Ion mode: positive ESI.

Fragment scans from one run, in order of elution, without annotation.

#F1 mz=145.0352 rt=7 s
m/z	I(rel) [%]
84.9598	100.0
122.0193	46.3
102.9703	22.8
120.9808	11.2
121.9661	10.0
99.0441	8.1
97.0077	3.6
56.9652	2.3
71.0495	2.2
127.0390	1.9

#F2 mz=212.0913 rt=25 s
m/z	I(rel) [%]
212.0900	100.0
126.0550	51.8
152.0708	38.8
87.0442	38.2
84.0809	35.3
194.0807	29.4
120.0809	25.6
166.0860	18.8
193.9305	17.7
84.0446	17.5

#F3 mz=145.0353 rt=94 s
m/z	I(rel) [%]
84.9598	100.0
122.0193	76.8
102.9703	26.3
120.9809	13.3
121.9662	12.8
99.0441	12.1
97.0077	6.1
56.9653	3.9
127.0393	2.6
71.0495	2.4

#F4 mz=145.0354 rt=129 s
m/z	I(rel) [%]
122.0193	100.0
84.9598	90.2
121.9662	34.6
102.9703	24.3
120.9809	10.8
99.0441	9.7
97.0077	8.3
62.9294	5.5
81.0145	4.0
56.9653	3.6

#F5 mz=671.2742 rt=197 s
m/z	I(rel) [%]
343.1656	100.0
466.2342	13.6
344.1694	11.5
671.2736	7.8
467.2403	5.2
301.1543	4.4
164.0707	3.5
180.1020	3.5
86.0966	3.2
70.0654	2.6

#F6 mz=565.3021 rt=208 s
m/z	I(rel) [%]
344.1730	100.0
343.1655	65.4
565.3008	30.9
440.2187	10.7
345.1769	10.7
441.2249	7.0
86.0965	6.2
285.1597	5.2
136.0759	4.8
468.2498	4.8

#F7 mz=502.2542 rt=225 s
m/z	I(rel) [%]
333.1809	100.0
209.1049	81.7
345.1450	41.0
210.1123	24.9
194.0814	18.2
334.1841	11.5
301.1538	9.3
148.0757	6.5
273.1593	6.2
346.1484	5.9

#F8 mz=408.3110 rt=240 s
m/z	I(rel) [%]
408.3142	100.0
390.3022	44.7
353.2477	28.2
159.1170	27.9
355.2634	26.7
371.2576	23.1
95.0856	15.2
121.1014	14.6
105.0699	14.1
147.1170	13.9

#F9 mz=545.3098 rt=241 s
m/z	I(rel) [%]
421.2361	100.0
297.1595	72.8
545.3167	48.0
271.1443	41.1
420.2276	28.9
406.2131	19.6
298.1658	17.6
422.2397	12.9
86.0967	11.4
72.0812	4.5

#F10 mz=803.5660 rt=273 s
m/z	I(rel) [%]
341.2479	100.0
359.2583	29.2
323.2365	11.2
355.2638	10.3
342.2509	10.2
159.1171	6.1
213.1635	5.5
281.2254	5.4
213.1276	5.0
171.1166	4.5

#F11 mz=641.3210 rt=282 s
m/z	I(rel) [%]
301.1539	100.0
516.2347	64.9
429.1656	40.5
162.1124	34.0
431.1816	32.0
302.1571	28.6
180.1020	21.6
223.1086	15.6
329.1497	15.3
126.0220	14.1

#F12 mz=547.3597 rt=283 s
m/z	I(rel) [%]
140.0683	100.0
547.3649	54.3
397.3118	35.6
415.3210	15.2
379.3017	11.8
468.3690	10.4
159.1174	8.8
109.1016	5.0
95.0854	4.0
529.3452	3.2

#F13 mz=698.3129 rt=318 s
m/z	I(rel) [%]
190.9533	100.0
172.9430	97.6
195.9585	91.9
213.9690	77.0
154.9321	13.3
593.2444	12.4
575.2364	9.0
56.9653	6.7
513.2921	6.4
218.9745	6.3

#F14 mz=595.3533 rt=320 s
m/z	I(rel) [%]
162.1127	100.0
180.1020	48.1
303.1698	11.7
163.1160	10.6
462.2677	4.6
181.1057	4.2
103.0391	3.9
126.0222	3.7
337.2526	3.5
60.0812	3.3

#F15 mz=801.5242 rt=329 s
m/z	I(rel) [%]
411.2511	100.0
413.2664	75.6
412.2546	25.6
414.2721	8.0
86.0965	5.5
70.0655	3.5
129.1023	1.6
72.0811	1.3
206.1742	1.2
120.0814	1.2

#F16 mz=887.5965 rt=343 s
m/z	I(rel) [%]
495.3085	100.0
496.3121	12.3
415.2820	11.5
86.0965	3.8
416.2869	2.5
70.0655	2.2
72.0811	1.8
494.2997	1.6
120.0808	1.0

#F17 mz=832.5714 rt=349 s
m/z	I(rel) [%]
299.2576	100.0
440.2766	28.1
62.0605	23.5
422.2676	22.7
300.2606	8.4
379.2256	6.8
86.0965	3.5
72.0813	3.0
129.1025	2.9
268.2628	2.5

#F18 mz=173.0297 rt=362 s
m/z	I(rel) [%]
150.0143	100.0
122.0193	62.7
148.9772	27.1
132.0036	18.7
99.0034	11.9
130.9666	11.1
125.9615	7.6
86.0965	5.9
100.1123	4.8
89.9398	4.4

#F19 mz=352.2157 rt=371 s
m/z	I(rel) [%]
311.1889	100.0
329.2000	70.8
293.1783	29.6
347.2104	15.6
330.2039	8.7
312.1921	8.0
352.2164	3.4
329.2398	1.8
334.2057	1.8
111.0800	1.2

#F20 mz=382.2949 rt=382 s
m/z	I(rel) [%]
382.2929	100.0
81.0701	10.1
195.9462	7.5
223.9611	7.3
237.0472	6.9
77.8800	6.4
69.0042	6.3
159.1175	6.2
71.0490	5.5

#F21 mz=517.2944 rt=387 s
m/z	I(rel) [%]
517.2867	100.0
209.1154	11.0
140.0683	6.7
337.2569	5.6
81.0697	5.5

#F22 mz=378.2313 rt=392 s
m/z	I(rel) [%]
337.2050	100.0
355.2161	52.5
319.1940	36.5
243.0908	23.5
338.2067	11.7
261.1010	8.0
356.2201	6.3
320.1966	2.4
56.9651	2.0
79.0547	2.0

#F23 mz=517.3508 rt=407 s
m/z	I(rel) [%]
517.3536	100.0
126.0206	5.5
287.7531	5.3
230.1735	5.1
140.0686	5.1
184.1479	4.9
326.2812	4.8
185.0447	4.7
86.9733	4.0

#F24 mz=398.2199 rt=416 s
m/z	I(rel) [%]
189.0057	100.0
203.0214	57.1
271.0836	52.8
174.9901	48.1
215.0580	47.8
185.0109	46.2
299.1153	45.1
199.0267	34.8
339.1842	30.7
338.1859	30.1

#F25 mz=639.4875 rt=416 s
m/z	I(rel) [%]
339.2216	100.0
357.2318	69.9
321.2100	37.5
639.4883	10.9
340.2253	9.8
358.2349	6.7
375.2424	6.5
322.2136	4.4
380.2482	4.1
362.2370	2.3

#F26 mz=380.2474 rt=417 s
m/z	I(rel) [%]
339.2214	100.0
357.2318	54.7
321.2102	43.8
340.2243	9.6
80.9480	6.7
358.2358	6.3
375.2413	4.6
322.2138	4.0
189.0058	3.7
380.2488	3.3

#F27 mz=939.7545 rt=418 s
m/z	I(rel) [%]
339.2212	100.0
357.2319	87.0
639.4883	40.3
321.2103	31.2
375.2443	12.2
358.2356	8.1
340.2259	6.5
640.4914	6.1
380.2473	2.4
322.2126	2.0

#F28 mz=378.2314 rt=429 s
m/z	I(rel) [%]
355.2161	100.0
337.2051	44.4
373.2272	13.6
356.2195	8.9
378.2318	4.4
343.2238	4.4
80.9480	2.2
338.2086	1.7
57.0704	1.1

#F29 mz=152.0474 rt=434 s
m/z	I(rel) [%]
88.0044	100.0
97.0097	75.0
111.0203	26.9
115.9642	24.5
100.0144	19.7
133.9749	15.3
89.0020	15.1
138.9802	11.6
152.0474	9.1
98.0073	8.7

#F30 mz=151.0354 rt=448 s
m/z	I(rel) [%]
88.0044	100.0
97.0097	72.7
111.0203	25.7
115.9642	21.9
87.0042	18.1
133.9746	16.7
138.9802	12.5
128.0194	10.4
78.9990	7.5
100.0243	7.0

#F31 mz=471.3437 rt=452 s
m/z	I(rel) [%]
471.3438	100.0
321.2767	26.3
456.2750	10.6
322.2801	7.8
344.1862	4.2
213.0885	1.5
98.9840	1.2
218.1178	1.1
90.9766	1.1
204.0625	1.0

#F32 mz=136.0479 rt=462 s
m/z	I(rel) [%]
136.0488	100.0
71.0296	66.7
109.0760	32.9
97.9155	26.5
101.9977	25.2
110.9621	25.1

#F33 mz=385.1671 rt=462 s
m/z	I(rel) [%]
189.0057	100.0
140.9846	48.3
174.9900	46.6
155.0003	42.1
211.0262	33.6
209.0115	30.5
167.0005	26.4
186.9900	25.1
169.0160	25.0
170.9950	24.2

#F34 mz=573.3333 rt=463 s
m/z	I(rel) [%]
573.3343	100.0
301.0831	17.9
158.0247	10.4
267.0949	6.2
242.0460	5.1
495.6047	3.5
529.3094	3.3
419.7996	3.1
348.8860	3.1
411.9496	3.1

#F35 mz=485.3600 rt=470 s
m/z	I(rel) [%]
485.3609	100.0
349.2113	13.7
175.0860	8.4
70.0658	7.1
189.9248	6.2
244.9336	5.8
129.0538	5.2
85.8909	4.8

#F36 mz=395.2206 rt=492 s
m/z	I(rel) [%]
189.0057	100.0
331.1780	100.0
174.9902	78.5
173.0109	64.4
349.1897	64.3
177.0061	43.8
116.9719	41.1
313.1668	34.0
158.9951	33.2
145.0154	28.5

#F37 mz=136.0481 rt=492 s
m/z	I(rel) [%]
136.0488	100.0
71.0293	32.5
109.0764	29.4
95.0856	28.2
50.8995	20.0

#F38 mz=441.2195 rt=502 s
m/z	I(rel) [%]
373.2335	100.0
119.0079	70.0
95.0857	12.1
90.9766	7.7
374.2377	7.6
419.5052	3.9
242.0853	3.9
104.9926	3.8
109.1013	3.4
79.0539	3.3

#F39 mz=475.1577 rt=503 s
m/z	I(rel) [%]
90.9767	100.0
363.1713	23.9
251.0469	23.7
327.2261	21.3
307.1076	10.9
406.3301	6.7
223.1186	5.0
57.0703	4.8
283.7274	4.7
139.0947	4.6

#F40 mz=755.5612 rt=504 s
m/z	I(rel) [%]
126.0221	100.0
480.2786	25.6
462.2668	10.0
355.2627	7.3
159.1168	7.1
481.2820	6.3
720.7632	6.3
349.0482	5.9
438.8103	5.4
129.9909	4.9

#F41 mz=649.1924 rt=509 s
m/z	I(rel) [%]
377.2432	100.0
378.2428	18.6
90.9766	10.9
204.8070	5.6
490.7766	5.4
247.9388	5.1

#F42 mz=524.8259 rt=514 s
m/z	I(rel) [%]
184.8889	100.0
252.8765	98.3
320.8653	35.2
90.9768	9.4
89.0600	9.1
377.2442	8.4
328.8325	7.2
202.7661	6.6
148.0589	6.0
51.0007	4.4

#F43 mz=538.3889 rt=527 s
m/z	I(rel) [%]
258.1853	100.0
372.2536	37.8
400.2852	36.7
129.9877	34.7
90.9767	10.0
158.9639	8.5
531.9073	7.9
497.2840	6.8
372.4310	6.5
286.2177	6.1

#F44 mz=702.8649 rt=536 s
m/z	I(rel) [%]
184.0735	100.0
226.9515	91.6
158.9644	58.3
90.9767	50.8
86.0965	16.6
362.9295	9.8
551.0478	5.9
508.2981	5.5
380.4585	5.0
91.9252	4.7

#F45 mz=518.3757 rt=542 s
m/z	I(rel) [%]
361.1933	100.0
417.2548	49.2
473.3163	31.7
305.1301	28.0
362.1973	12.3
249.0652	9.9
474.3172	3.7
158.1665	3.1
53.9081	2.1

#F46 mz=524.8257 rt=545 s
m/z	I(rel) [%]
184.8890	100.0
252.8765	95.2
320.8624	42.3
324.7388	4.7
249.9249	4.4
89.0594	3.8

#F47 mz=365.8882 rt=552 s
m/z	I(rel) [%]
129.9878	100.0
90.9766	33.5
184.8892	30.1
62.9822	27.8
132.0063	4.9
